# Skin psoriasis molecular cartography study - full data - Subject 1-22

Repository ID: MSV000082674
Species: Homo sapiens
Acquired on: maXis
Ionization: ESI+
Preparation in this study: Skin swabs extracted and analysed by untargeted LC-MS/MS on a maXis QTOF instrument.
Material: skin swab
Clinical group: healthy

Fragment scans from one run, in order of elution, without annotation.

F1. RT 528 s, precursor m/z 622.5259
+++ above 33% of base peak:
171.1395, 622.5219
++ 8-33%:
172.1432, 199.1703, 229.9198, 247.9348, 331.9559, 413.9705, 540.0081
+ below 8%:
289.9400

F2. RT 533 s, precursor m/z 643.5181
+++ above 33% of base peak:
643.5103
+ below 8%:
117.0898, 133.0873, 192.1324, 227.1242, 284.3160, 331.1782, 333.2025, 640.4547, 641.4809

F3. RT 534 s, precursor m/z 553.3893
+++ above 33% of base peak:
313.1802, 553.3927
++ 8-33%:
263.2024, 314.1823, 327.1463, 550.6278, 551.3954, 551.6229, 551.6470
+ below 8%:
225.2574

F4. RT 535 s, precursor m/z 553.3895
+++ above 33% of base peak:
313.1825, 553.3910
++ 8-33%:
314.1849, 550.6298
+ below 8%:
215.0159, 263.2057, 327.1349, 439.2653, 551.3791, 551.6321

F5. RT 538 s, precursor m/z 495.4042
+++ above 33% of base peak:
495.4032
+ below 8%:
95.0515, 125.0577, 129.0966, 193.1583, 252.2479, 355.8115, 489.7983, 493.2108, 493.3116

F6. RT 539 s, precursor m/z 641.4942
+++ above 33% of base peak:
641.4935
+ below 8%:
117.0932, 133.0851, 169.1978, 283.3007, 357.2117, 360.2379, 407.2270, 639.4111, 639.4562

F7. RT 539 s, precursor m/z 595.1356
+++ above 33% of base peak:
149.0461, 167.0571, 418.9940, 475.0045, 475.9962, 493.0212
++ 8-33%:
359.0293, 411.3551, 419.9942, 563.0685

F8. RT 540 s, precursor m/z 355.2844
+++ above 33% of base peak:
355.2860
++ 8-33%:
123.0777, 142.9400, 182.0869, 311.1899, 338.3444
+ below 8%:
298.1122

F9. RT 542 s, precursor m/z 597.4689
+++ above 33% of base peak:
411.3608, 597.4716
++ 8-33%:
167.0542, 418.9975, 475.0038, 476.0040, 493.0217
+ below 8%:
300.0642, 477.0011, 495.0161

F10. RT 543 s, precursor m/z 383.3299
+++ above 33% of base peak:
383.3318
+ below 8%:
101.0748, 161.0941, 195.0775, 223.1344, 265.1883, 291.1331, 325.1581, 381.1807, 381.2276

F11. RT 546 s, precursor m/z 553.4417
+++ above 33% of base peak:
553.4433
+ below 8%:
169.1227, 175.1065, 179.1129, 267.1123, 299.3483, 525.6853, 550.6211, 551.3554, 551.6333

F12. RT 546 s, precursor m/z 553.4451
+++ above 33% of base peak:
553.4430
+ below 8%:
115.0765, 201.1629, 241.1450, 297.2190, 379.1346, 403.0547, 550.6301, 551.3807, 551.6465

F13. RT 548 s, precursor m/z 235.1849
+++ above 33% of base peak:
235.1813
++ 8-33%:
86.0976
+ below 8%:
87.0978, 162.0589, 168.0317, 179.1064, 190.0204, 194.0854

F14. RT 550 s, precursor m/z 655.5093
+++ above 33% of base peak:
655.5133
+ below 8%:
117.0909, 247.0947, 272.1772, 353.1813, 399.2082, 411.3610, 452.4060, 483.3658, 652.5533

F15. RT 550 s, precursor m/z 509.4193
+++ above 33% of base peak:
509.4159
++ 8-33%:
507.3283, 507.3895
+ below 8%:
134.1476, 142.9380, 179.1015, 229.1854, 503.9979

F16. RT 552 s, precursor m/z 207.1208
+++ above 33% of base peak:
165.1135, 166.0982
++ 8-33%:
122.0742, 148.0894, 150.0614, 164.0892

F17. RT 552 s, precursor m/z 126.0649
+++ above 33% of base peak:
125.0897, 126.0671
++ 8-33%:
125.0335, 126.0279, 126.0873

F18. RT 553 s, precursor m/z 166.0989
+++ above 33% of base peak:
166.0975
++ 8-33%:
124.0866, 125.0725
+ below 8%:
96.0771, 149.0885

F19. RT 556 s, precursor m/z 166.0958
+++ above 33% of base peak:
166.0977
++ 8-33%:
124.0882
+ below 8%:
83.0577, 125.0867, 125.1051, 150.0909

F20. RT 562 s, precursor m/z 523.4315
+++ above 33% of base peak:
523.4333
+ below 8%:
118.0870, 137.1003, 212.0419, 268.3159, 365.0809, 379.1261, 506.4973, 520.5771, 521.3322

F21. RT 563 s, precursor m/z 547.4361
+++ above 33% of base peak:
263.1617, 547.4295
++ 8-33%:
177.0915, 217.1180, 224.0957, 264.1646, 341.1546, 355.2910, 356.2877, 383.3087

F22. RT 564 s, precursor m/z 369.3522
+++ above 33% of base peak:
105.0686, 175.1469, 202.1696, 204.1818, 217.1886, 219.2113, 243.2088, 281.1823, 312.1053
++ 8-33%:
110.1015

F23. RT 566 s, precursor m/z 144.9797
+++ above 33% of base peak:
121.9677, 144.9802
+ below 8%:
103.9529, 116.0693, 131.9579

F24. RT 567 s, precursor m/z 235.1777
+++ above 33% of base peak:
235.1796
++ 8-33%:
86.0965
+ below 8%:
87.1004, 148.0156, 150.0617, 191.1582

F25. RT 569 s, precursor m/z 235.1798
+++ above 33% of base peak:
235.1797
++ 8-33%:
86.0972

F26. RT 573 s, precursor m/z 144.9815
+++ above 33% of base peak:
121.9654, 144.9836
++ 8-33%:
88.0668, 103.9584, 122.9720
+ below 8%:
131.9580

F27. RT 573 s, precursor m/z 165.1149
+++ above 33% of base peak:
148.0925, 165.1172
++ 8-33%:
123.0908, 124.0826

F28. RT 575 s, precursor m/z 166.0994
+++ above 33% of base peak:
166.0970
++ 8-33%:
124.0857
+ below 8%:
124.0514, 147.0941, 148.0913

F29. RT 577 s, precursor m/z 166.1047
+++ above 33% of base peak:
124.0862
++ 8-33%:
84.0407

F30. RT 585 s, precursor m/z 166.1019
+++ above 33% of base peak:
124.0885
++ 8-33%:
125.0756, 149.0800

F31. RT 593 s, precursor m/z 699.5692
+++ above 33% of base peak:
699.5708
+ below 8%:
112.1235, 117.0930, 173.1236, 227.1350, 291.2122, 385.2324, 389.2552, 563.4578, 697.5518

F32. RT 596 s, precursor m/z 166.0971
+++ above 33% of base peak:
166.0978
++ 8-33%:
124.0874

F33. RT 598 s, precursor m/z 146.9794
+++ above 33% of base peak:
104.0464, 123.9634, 146.9794
++ 8-33%:
130.0263, 138.9657
